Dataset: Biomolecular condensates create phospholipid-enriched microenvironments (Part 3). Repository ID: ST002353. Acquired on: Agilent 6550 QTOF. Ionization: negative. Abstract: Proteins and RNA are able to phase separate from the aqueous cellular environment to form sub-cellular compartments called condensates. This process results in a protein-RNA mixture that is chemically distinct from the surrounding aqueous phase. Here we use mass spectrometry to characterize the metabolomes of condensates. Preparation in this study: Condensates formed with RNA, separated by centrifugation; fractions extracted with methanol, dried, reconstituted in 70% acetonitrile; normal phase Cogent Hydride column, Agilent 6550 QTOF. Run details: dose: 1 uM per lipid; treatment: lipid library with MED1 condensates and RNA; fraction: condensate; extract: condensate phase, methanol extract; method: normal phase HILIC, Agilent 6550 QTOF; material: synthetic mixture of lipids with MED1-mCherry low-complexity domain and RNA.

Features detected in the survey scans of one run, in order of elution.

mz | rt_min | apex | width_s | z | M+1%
130.993 | 1.55 | 1.4e4 | 6 | - | -
406.900 | 1.56 | 3.3e4 | 5 | - | -
416.922 | 1.56 | 2.9e4 | 6 | - | -
308.184 | 1.56 | 2.7e4 | 7 | - | -
171.066 | 1.56 | 2.2e4 | 7 | - | -
412.988 | 1.56 | 1.8e4 | 4 | - | -
349.141 | 1.56 | 1.7e4 | 12 | - | -
132.955 | 1.56 | 1.7e4 | 12 | - | -
273.131 | 1.56 | 1.5e4 | 8 | - | -
441.004 | 1.56 | 1.4e4 | 6 | - | -
586.875 | 1.58 | 2.2e4 | 4 | - | -
155.071 | 1.58 | 1.9e4 | 6 | - | -
340.001 | 1.58 | 1.8e4 | 14 | - | -
336.002 | 1.58 | 1.8e4 | 4 | - | -
135.972 | 1.58 | 1.5e4 | 17 | - | -
200.955 | 1.58 | 1.5e4 | 10 | - | -
294.984 | 1.58 | 1.3e4 | 7 | - | -
386.947 | 1.60 | 3.2e4 | 6 | - | -
397.952 | 1.60 | 3.2e4 | 7 | - | -
374.928 | 1.60 | 2.6e4 | 6 | - | -
351.038 | 1.60 | 1.8e4 | 10 | - | -
425.991 | 1.60 | 1.7e4 | 4 | - | -
353.137 | 1.60 | 1.4e4 | 5 | - | -
399.178 | 1.60 | 1.3e4 | 4 | - | -
225.009 | 1.60 | 1.2e4 | 12 | - | -
422.296 | 1.61 | 2.6e4 | 6 | - | -
554.903 | 1.61 | 2.4e4 | 4 | - | -
368.921 | 1.61 | 2.1e4 | 6 | - | -
273.096 | 1.61 | 1.9e4 | 6 | - | -
389.175 | 1.61 | 1.8e4 | 4 | - | -
183.033 | 1.61 | 1.8e4 | 15 | - | -
369.060 | 1.61 | 1.5e4 | 11 | - | -
941.209 | 1.61 | 1.5e4 | 7 | - | -
283.035 | 1.61 | 1.3e4 | 5 | - | -
307.095 | 1.61 | 1.1e4 | 4 | - | -
383.007 | 1.63 | 3.9e4 | 5 | - | -
170.944 | 1.63 | 3.8e4 | 12 | - | -
213.008 | 1.63 | 3.6e4 | 5 | - | -
522.931 | 1.63 | 3.2e4 | 5 | - | -
328.169 | 1.63 | 3.0e4 | 15 | - | -
335.046 | 1.63 | 2.6e4 | 13 | - | -
215.092 | 1.63 | 1.9e4 | 5 | - | -
448.032 | 1.63 | 1.3e4 | 6 | - | -
282.040 | 1.65 | 4.3e4 | 11 | - | -
340.045 | 1.65 | 4.0e4 | 9 | - | -
431.220 | 1.65 | 3.7e4 | 15 | - | -
198.992 | 1.65 | 2.9e4 | 8 | - | -
235.006 | 1.65 | 2.8e4 | 8 | - | -
230.983 | 1.65 | 2.5e4 | 4 | - | -
298.035 | 1.65 | 2.2e4 | 7 | - | -
342.023 | 1.65 | 2.0e4 | 4 | - | -
248.021 | 1.65 | 1.7e4 | 16 | - | -
185.013 | 1.65 | 1.6e4 | 18 | - | -
267.017 | 1.65 | 1.6e4 | 14 | - | -
336.948 | 1.67 | 3.7e4 | 8 | - | -
366.995 | 1.67 | 3.5e4 | 6 | - | -
693.397 | 1.67 | 1.7e4 | 9 | - | -
173.055 | 1.67 | 1.5e4 | 7 | - | -
436.282 | 1.68 | 3.7e4 | 4 | - | -
233.078 | 1.78 | 3.7e4 | 60 | - | -
809.522 | 1.81 | 3.1e4 | 7 | - | -
276.932 | 1.86 | 4.2e4 | 8 | - | -
329.922 | 1.86 | 4.0e4 | 10 | - | -
257.925 | 1.86 | 3.0e4 | 4 | - | -
319.114 | 1.86 | 2.9e4 | 25 | - | -
261.072 | 1.86 | 2.3e4 | 17 | - | -
311.912 | 1.88 | 4.4e4 | 7 | - | -
253.145 | 1.93 | 2.5e4 | 13 | - | -
290.012 | 1.95 | 3.4e4 | 20 | - | -
197.013 | 1.95 | 3.1e4 | 9 | - | -
369.058 | 1.96 | 4.3e4 | 14 | - | -
202.961 | 1.96 | 3.9e4 | 12 | - | -
252.015 | 1.96 | 3.8e4 | 30 | - | -
132.954 | 1.96 | 2.6e4 | 12 | - | -
235.006 | 1.96 | 2.5e4 | 13 | - | -
182.997 | 1.98 | 4.2e4 | 18 | - | -
96.960 | 1.98 | 3.8e4 | 14 | - | -
340.045 | 2.00 | 3.4e4 | 41 | - | -
329.154 | 2.00 | 2.9e4 | 28 | - | -
346.159 | 2.00 | 2.2e4 | 40 | - | -
245.103 | 2.00 | 2.0e4 | 6 | - | -
296.064 | 2.01 | 3.6e4 | 17 | - | -
68.996 | 2.01 | 2.4e4 | 17 | - | -
257.020 | 2.03 | 3.6e4 | 22 | - | -
328.168 | 2.03 | 2.6e4 | 45 | - | -
327.253 | 2.03 | 1.9e4 | 32 | - | -
243.179 | 2.04 | 3.1e4 | 27 | - | -
329.922 | 2.04 | 2.7e4 | 21 | - | -
311.912 | 2.06 | 3.9e4 | 20 | - | -
331.919 | 2.06 | 3.3e4 | 21 | - | -
276.932 | 2.06 | 2.7e4 | 21 | - | -
280.150 | 2.06 | 2.6e4 | 18 | - | -
325.043 | 2.06 | 2.2e4 | 35 | - | -
198.955 | 2.08 | 4.3e4 | 22 | - | -
144.992 | 2.08 | 2.0e4 | 9 | - | -
228.160 | 2.10 | 3.9e4 | 34 | - | -
693.397 | 2.11 | 2.6e4 | 42 | - | -
252.942 | 2.11 | 2.4e4 | 18 | - | -
342.004 | 2.13 | 3.6e4 | 45 | - | -
692.402 | 2.13 | 2.9e4 | 43 | - | -
281.037 | 2.13 | 2.7e4 | 17 | - | -
218.942 | 2.13 | 2.2e4 | 35 | - | -
307.033 | 2.13 | 1.9e4 | 32 | - | -
571.015 | 2.16 | 2.2e4 | 17 | - | -
316.043 | 2.18 | 2.5e4 | 43 | - | -
346.003 | 2.18 | 1.7e4 | 15 | - | -
807.544 | 2.19 | 1.7e4 | 9 | - | -
321.966 | 2.19 | 1.7e4 | 23 | - | -
341.269 | 2.21 | 2.0e4 | 28 | - | -
248.026 | 2.21 | 1.8e4 | 14 | - | -
314.065 | 2.24 | 1.9e4 | 17 | - | -
96.922 | 2.28 | 2.3e4 | 33 | - | -
714.507 | 2.28 | 2.1e4 | 32 | - | -
226.047 | 2.28 | 1.6e4 | 9 | - | -
170.992 | 2.31 | 2.5e4 | 21 | - | -
539.040 | 2.31 | 1.9e4 | 17 | - | -
742.538 | 2.33 | 2.0e4 | 29 | - | -
89.969 | 2.33 | 1.6e4 | 14 | - | -
193.979 | 2.33 | 1.4e4 | 7 | - | -
140.976 | 2.34 | 3.5e4 | 33 | - | -
369.006 | 2.34 | 2.1e4 | 21 | - | -
142.973 | 2.36 | 3.3e4 | 32 | - | -
87.972 | 2.38 | 2.4e4 | 30 | - | -
70.945 | 2.38 | 1.8e4 | 20 | - | -
195.976 | 2.39 | 1.9e4 | 23 | - | -
144.990 | 2.39 | 1.4e4 | 5 | - | -
214.029 | 2.41 | 4.1e4 | 9 | - | -
256.057 | 2.41 | 3.4e4 | 19 | - | -
112.996 | 2.41 | 3.0e4 | 10 | - | -
411.035 | 2.41 | 2.2e4 | 23 | - | -
159.004 | 2.41 | 1.6e4 | 12 | - | -
216.046 | 2.43 | 2.0e4 | 12 | - | -
261.134 | 2.43 | 1.8e4 | 18 | - | -
72.942 | 2.43 | 1.6e4 | 12 | - | -
258.052 | 2.43 | 1.4e4 | 4 | - | -
433.217 | 2.44 | 1.5e4 | 13 | - | -
393.276 | 2.44 | 1.5e4 | 10 | - | -
204.993 | 2.46 | 1.5e4 | 10 | - | -
807.544 | 2.46 | 1.4e4 | 9 | - | -
341.058 | 2.46 | 1.3e4 | 6 | - | -
483.271 | 2.51 | 2.5e4 | 10 | - | -
255.087 | 2.51 | 2.0e4 | 12 | - | -
234.064 | 2.51 | 1.6e4 | 7 | - | -
72.992 | 2.51 | 1.6e4 | 15 | - | -
129.014 | 2.52 | 3.5e4 | 18 | - | -
421.061 | 2.52 | 2.7e4 | 12 | - | -
717.473 | 2.52 | 1.6e4 | 7 | - | -
334.057 | 2.52 | 1.5e4 | 7 | - | -
184.037 | 2.54 | 4.1e4 | 18 | - | -
336.047 | 2.54 | 2.1e4 | 10 | - | -
509.287 | 2.54 | 1.8e4 | 7 | - | -
375.978 | 2.54 | 1.6e4 | 8 | - | -
325.040 | 2.54 | 1.5e4 | 10 | - | -
208.028 | 2.54 | 1.5e4 | 6 | - | -
222.041 | 2.56 | 1.5e4 | 6 | - | -
132.867 | 2.58 | 3.3e4 | 4 | - | -
305.021 | 2.61 | 2.4e4 | 11 | - | -
427.029 | 2.62 | 3.3e4 | 18 | - | -
761.530 | 2.62 | 3.3e4 | 12 | - | -
340.003 | 2.62 | 3.2e4 | 50 | - | -
469.135 | 2.62 | 3.2e4 | 16 | - | -
329.155 | 2.62 | 2.0e4 | 18 | - | -
342.007 | 2.64 | 4.3e4 | 18 | - | -
204.050 | 2.64 | 2.5e4 | 12 | - | -
200.022 | 2.64 | 2.4e4 | 5 | - | -
505.132 | 2.64 | 2.3e4 | 11 | - | -
228.028 | 2.66 | 4.5e4 | 10 | - | -
334.983 | 2.66 | 4.1e4 | 7 | - | -
226.039 | 2.66 | 3.9e4 | 14 | - | -
286.969 | 2.66 | 3.5e4 | 11 | - | -
120.066 | 2.66 | 3.3e4 | 10 | - | -
665.354 | 2.66 | 2.8e4 | 29 | - | -
259.095 | 2.66 | 2.8e4 | 11 | - | -
318.982 | 2.67 | 3.9e4 | 12 | - | -
351.007 | 2.67 | 2.5e4 | 11 | - | -
163.023 | 2.67 | 2.2e4 | 13 | - | -
135.030 | 2.69 | 4.1e4 | 14 | - | -
135.895 | 2.69 | 3.8e4 | 65 | - | -
302.993 | 2.71 | 3.4e4 | 14 | - | -
249.975 | 2.71 | 3.3e4 | 14 | - | -
235.004 | 2.71 | 3.1e4 | 39 | - | -
132.954 | 2.79 | 2.3e4 | 13 | - | -
72.993 | 2.81 | 3.2e4 | 58 | - | -
267.014 | 2.82 | 2.1e4 | 13 | - | -
158.939 | 2.86 | 2.3e4 | 14 | - | -
252.015 | 2.87 | 2.7e4 | 26 | - | -
289.270 | 2.89 | 2.9e4 | 7 | - | -
100.004 | 2.89 | 2.6e4 | 26 | - | -
44.997 | 2.92 | 3.9e4 | 20 | - | -
389.014 | 2.92 | 2.8e4 | 51 | - | -
480.056 | 2.92 | 2.7e4 | 12 | - | -
242.979 | 2.94 | 2.9e4 | 7 | - | -
535.056 | 2.94 | 2.2e4 | 6 | - | -
249.977 | 2.96 | 3.4e4 | 158 | - | -
130.993 | 2.96 | 2.7e4 | 43 | - | -
414.080 | 2.97 | 3.4e4 | 21 | - | -
118.993 | 3.00 | 3.1e4 | 110 | - | -
223.134 | 3.00 | 2.1e4 | 18 | - | -
271.010 | 3.04 | 3.6e4 | 11 | - | -
325.177 | 3.05 | 2.0e4 | 19 | - | -
227.202 | 3.14 | 2.8e4 | 50 | - | -
168.988 | 3.30 | 3.4e4 | 39 | - | -
328.041 | 3.30 | 2.5e4 | 9 | - | -
384.980 | 3.32 | 3.9e4 | 21 | - | -
316.042 | 3.33 | 2.6e4 | 52 | - | -
342.009 | 3.35 | 2.8e4 | 32 | - | -
620.135 | 3.37 | 4.2e4 | 20 | - | -
332.174 | 3.38 | 3.9e4 | 67 | - | -
335.042 | 3.40 | 3.3e4 | 7 | - | -
215.060 | 3.40 | 3.1e4 | 4 | - | -
980.582 | 3.44 | 3.0e4 | 28 | - | -
187.073 | 3.48 | 2.9e4 | 14 | - | -
335.045 | 3.52 | 3.7e4 | 11 | - | -
149.046 | 3.55 | 2.7e4 | 6 | - | -
182.997 | 3.91 | 2.7e4 | 15 | - | -
327.033 | 4.11 | 2.4e4 | 10 | - | -
194.990 | 4.15 | 2.6e4 | 28 | - | -
72.993 | 4.23 | 2.7e4 | 9 | - | -
393.011 | 4.41 | 2.8e4 | 55 | - | -
187.073 | 4.43 | 3.3e4 | 101 | - | -
333.036 | 4.43 | 3.0e4 | 162 | - | -
417.071 | 4.87 | 2.6e4 | 5 | - | -
194.991 | 4.89 | 2.5e4 | 7 | - | -
138.985 | 4.91 | 2.9e4 | 8 | - | -
1034.629 | 5.37 | 4.1e4 | 23 | - | -
199.170 | 5.37 | 2.6e4 | 26 | - | -
351.220 | 5.37 | 2.5e4 | 16 | - | -
118.993 | 5.39 | 2.9e4 | 71 | - | -
379.251 | 5.39 | 2.8e4 | 26 | - | -
157.123 | 5.39 | 2.6e4 | 24 | - | -
1008.611 | 5.44 | 3.8e4 | 18 | - | -
194.990 | 5.44 | 2.7e4 | 30 | - | -
290.099 | 5.47 | 3.8e4 | 172 | - | -
171.139 | 5.49 | 2.4e4 | 16 | - | -
72.993 | 5.50 | 2.4e4 | 8 | - | -
445.075 | 5.54 | 4.3e4 | 17 | - | -
182.996 | 5.54 | 3.7e4 | 24 | - | -
702.507 | 5.54 | 2.7e4 | 7 | - | -
170.991 | 5.57 | 3.4e4 | 63 | - | -
241.217 | 5.63 | 3.1e4 | 52 | - | -
171.067 | 5.67 | 2.3e4 | 8 | - | -
100.934 | 5.73 | 2.4e4 | 13 | - | -
114.934 | 5.75 | 4.2e4 | 61 | - | -
379.252 | 5.90 | 2.4e4 | 6 | - | -
171.067 | 5.93 | 3.0e4 | 20 | - | -
100.934 | 6.11 | 2.3e4 | 9 | - | -
336.049 | 6.26 | 2.7e4 | 12 | - | -
100.934 | 6.41 | 2.6e4 | 20 | - | -
241.217 | 6.43 | 2.8e4 | 21 | - | -
199.170 | 6.58 | 2.4e4 | 10 | - | -
277.181 | 6.59 | 2.5e4 | 10 | - | -
241.217 | 6.83 | 2.7e4 | 5 | - | -
352.050 | 6.86 | 2.5e4 | 33 | - | -
649.118 | 7.17 | 3.5e4 | 18 | - | -
117.030 | 7.19 | 4.0e4 | 14 | - | -
241.217 | 7.21 | 2.6e4 | 14 | - | -
607.145 | 7.22 | 2.4e4 | 13 | - | -
147.030 | 7.34 | 4.4e4 | 11 | - | -
289.275 | 7.42 | 4.3e4 | 10 | - | -
368.988 | 7.44 | 3.7e4 | 14 | - | -
351.220 | 7.50 | 2.6e4 | 6 | - | -
393.011 | 7.57 | 2.3e4 | 7 | - | -
152.987 | 7.60 | 2.9e4 | 5 | - | -
551.066 | 7.62 | 4.4e4 | 10 | - | -
157.123 | 7.62 | 2.4e4 | 4 | - | -
146.010 | 7.64 | 4.2e4 | 11 | - | -
370.060 | 7.64 | 3.4e4 | 53 | - | -
143.073 | 7.65 | 3.1e4 | 9 | - | -
352.051 | 7.70 | 3.7e4 | 62 | - | -
161.045 | 7.72 | 3.6e4 | 8 | - | -
289.280 | 7.74 | 3.9e4 | 4 | - | -
188.019 | 7.85 | 4.1e4 | 13 | - | -
447.035 | 7.85 | 2.1e4 | 36 | - | -
187.097 | 7.87 | 3.8e4 | 13 | - | -
941.209 | 7.87 | 3.7e4 | 50 | - | -
289.268 | 7.87 | 3.5e4 | 6 | - | -
627.136 | 7.88 | 4.1e4 | 66 | - | -
232.980 | 7.88 | 2.7e4 | 8 | - | -
344.998 | 7.88 | 2.5e4 | 53 | - | -
153.023 | 7.90 | 3.7e4 | 11 | - | -
130.088 | 7.93 | 3.8e4 | 8 | - | -
248.082 | 7.95 | 2.8e4 | 24 | - | -
161.045 | 8.00 | 4.0e4 | 10 | - | -
174.938 | 8.00 | 3.7e4 | 36 | - | -
174.953 | 8.00 | 3.1e4 | 28 | - | -
163.025 | 8.02 | 2.9e4 | 29 | - | -
314.067 | 8.02 | 2.8e4 | 41 | - | -
356.010 | 8.02 | 2.4e4 | 16 | - | -
177.041 | 8.03 | 2.1e4 | 20 | - | -
156.030 | 8.08 | 2.8e4 | 12 | - | -
130.052 | 8.08 | 2.6e4 | 12 | - | -
44.997 | 8.10 | 2.3e4 | 76 | - | -
649.115 | 8.10 | 2.3e4 | 26 | - | -
168.991 | 8.10 | 2.0e4 | 75 | - | -
149.046 | 8.10 | 1.7e4 | 4 | - | -
193.036 | 8.12 | 2.6e4 | 13 | - | -
191.056 | 8.15 | 1.6e4 | 7 | - | -
210.992 | 8.15 | 1.4e4 | 11 | - | -
130.088 | 8.17 | 2.0e4 | 8 | - | -
220.989 | 8.18 | 1.9e4 | 74 | - | -
308.996 | 8.20 | 2.3e4 | 11 | - | -
963.190 | 8.20 | 1.3e4 | 5 | - | -
314.968 | 8.21 | 4.2e4 | 12 | - | -
89.024 | 8.21 | 3.2e4 | 14 | - | -
71.014 | 8.21 | 2.6e4 | 12 | - | -
130.994 | 8.21 | 1.9e4 | 74 | - | -
235.992 | 8.23 | 4.3e4 | 15 | - | -
122.976 | 8.23 | 2.6e4 | 8 | - | -
72.993 | 8.23 | 2.0e4 | 72 | - | -
244.989 | 8.23 | 1.8e4 | 69 | - | -
80.965 | 8.23 | 1.7e4 | 5 | - | -
228.205 | 8.23 | 1.3e4 | 9 | - | -
314.927 | 8.23 | 1.2e4 | 8 | - | -
141.017 | 8.25 | 3.8e4 | 114 | - | -
188.982 | 8.25 | 3.6e4 | 386 | - | -
264.967 | 8.25 | 2.4e4 | 10 | - | -
170.991 | 8.27 | 2.3e4 | 76 | - | -
129.092 | 8.27 | 1.8e4 | 68 | - | -
249.979 | 8.27 | 1.7e4 | 8 | - | -
434.861 | 8.27 | 1.3e4 | 17 | - | -
94.994 | 8.28 | 3.8e4 | 137 | - | -
136.993 | 8.28 | 2.7e4 | 11 | - | -
118.993 | 8.28 | 2.5e4 | 86 | - | -
225.010 | 8.28 | 2.4e4 | 14 | - | -
194.990 | 8.28 | 2.3e4 | 74 | - | -
119.035 | 8.28 | 1.3e4 | 65 | - | -
205.160 | 8.28 | 1.1e4 | 5 | - | -
94.981 | 8.30 | 3.4e4 | 94 | - | -
165.022 | 8.30 | 2.2e4 | 41 | - | -
234.997 | 8.30 | 1.8e4 | 70 | - | -
173.077 | 8.30 | 1.7e4 | 16 | - | -
374.016 | 8.30 | 1.6e4 | 34 | - | -
220.940 | 8.30 | 1.5e4 | 8 | - | -
142.996 | 8.30 | 1.3e4 | 8 | - | -
294.984 | 8.30 | 1.0e4 | 16 | - | -
273.086 | 8.31 | 3.6e4 | 12 | - | -
209.016 | 8.31 | 3.3e4 | 11 | - | -
311.901 | 8.31 | 3.2e4 | 43 | - | -
143.108 | 8.31 | 2.6e4 | 86 | - | -
242.988 | 8.31 | 2.1e4 | 73 | - | -
195.906 | 8.31 | 2.1e4 | 39 | - | -
182.996 | 8.31 | 1.7e4 | 23 | - | -
226.993 | 8.31 | 1.7e4 | 25 | - | -
287.953 | 8.31 | 1.6e4 | 12 | - | -
327.032 | 8.31 | 1.5e4 | 44 | - | -
1035.994 | 8.31 | 1.5e4 | 56 | - | -
419.034 | 8.31 | 1.4e4 | 22 | - | -
176.999 | 8.31 | 1.2e4 | 12 | - | -
312.900 | 8.33 | 2.9e4 | 41 | - | -
60.993 | 8.33 | 2.7e4 | 14 | - | -
204.016 | 8.33 | 2.3e4 | 8 | - | -
483.135 | 8.33 | 2.0e4 | 12 | - | -
217.046 | 8.33 | 1.7e4 | 10 | - | -
370.868 | 8.35 | 3.8e4 | 14 | - | -
294.890 | 8.35 | 3.2e4 | 45 | - | -
1046.626 | 8.35 | 1.8e4 | 12 | - | -
336.898 | 8.35 | 1.7e4 | 13 | - | -
356.015 | 8.35 | 1.4e4 | 12 | - | -
357.023 | 8.35 | 1.4e4 | 33 | - | -
345.042 | 8.35 | 1.2e4 | 26 | - | -
208.935 | 8.35 | 1.2e4 | 7 | - | -
285.004 | 8.35 | 1.2e4 | 62 | - | -
293.891 | 8.36 | 4.1e4 | 53 | - | -
598.801 | 8.36 | 2.0e4 | 10 | - | -
250.003 | 8.36 | 1.8e4 | 12 | - | -
302.998 | 8.36 | 1.3e4 | 32 | - | -
403.017 | 8.36 | 1.1e4 | 4 | - | -
172.026 | 8.38 | 4.3e4 | 8 | - | -
146.045 | 8.38 | 2.6e4 | 9 | - | -
333.032 | 8.38 | 1.8e4 | 14 | - | -
204.054 | 8.38 | 1.6e4 | 8 | - | -
283.013 | 8.38 | 1.1e4 | 22 | - | -
359.006 | 8.38 | 1.1e4 | 7 | - | -
253.002 | 8.40 | 2.3e4 | 54 | - | -
289.960 | 8.40 | 2.1e4 | 9 | - | -
246.991 | 8.40 | 1.3e4 | 8 | - | -
259.005 | 8.40 | 1.2e4 | 34 | - | -
276.997 | 8.41 | 1.6e4 | 51 | - | -
39.004 | 8.41 | 1.5e4 | 68 | - | -
203.001 | 8.41 | 1.1e4 | 6 | - | -
367.011 | 8.41 | 9.4e3 | 19 | - | -
269.001 | 8.41 | 9.3e3 | 17 | - | -
349.014 | 8.41 | 8.3e3 | 10 | - | -
186.041 | 8.43 | 2.0e4 | 8 | - | -
1024.643 | 8.43 | 1.2e4 | 13 | - | -
372.019 | 8.43 | 9.9e3 | 10 | - | -
455.011 | 8.43 | 9.2e3 | 18 | - | -
305.009 | 8.43 | 9.1e3 | 15 | - | -
375.014 | 8.43 | 8.4e3 | 12 | - | -
325.014 | 8.43 | 7.8e3 | 16 | - | -
507.016 | 8.43 | 7.7e3 | 14 | - | -
459.007 | 8.43 | 7.3e3 | 9 | - | -
465.017 | 8.43 | 7.2e3 | 11 | - | -
383.015 | 8.43 | 7.2e3 | 16 | - | -
266.022 | 8.43 | 7.0e3 | 16 | - | -
229.001 | 8.43 | 6.5e3 | 5 | - | -
207.006 | 8.45 | 1.0e4 | 18 | - | -
207.051 | 8.45 | 9.6e3 | 7 | - | -
385.007 | 8.45 | 9.3e3 | 16 | - | -
212.984 | 8.45 | 8.6e3 | 6 | - | -
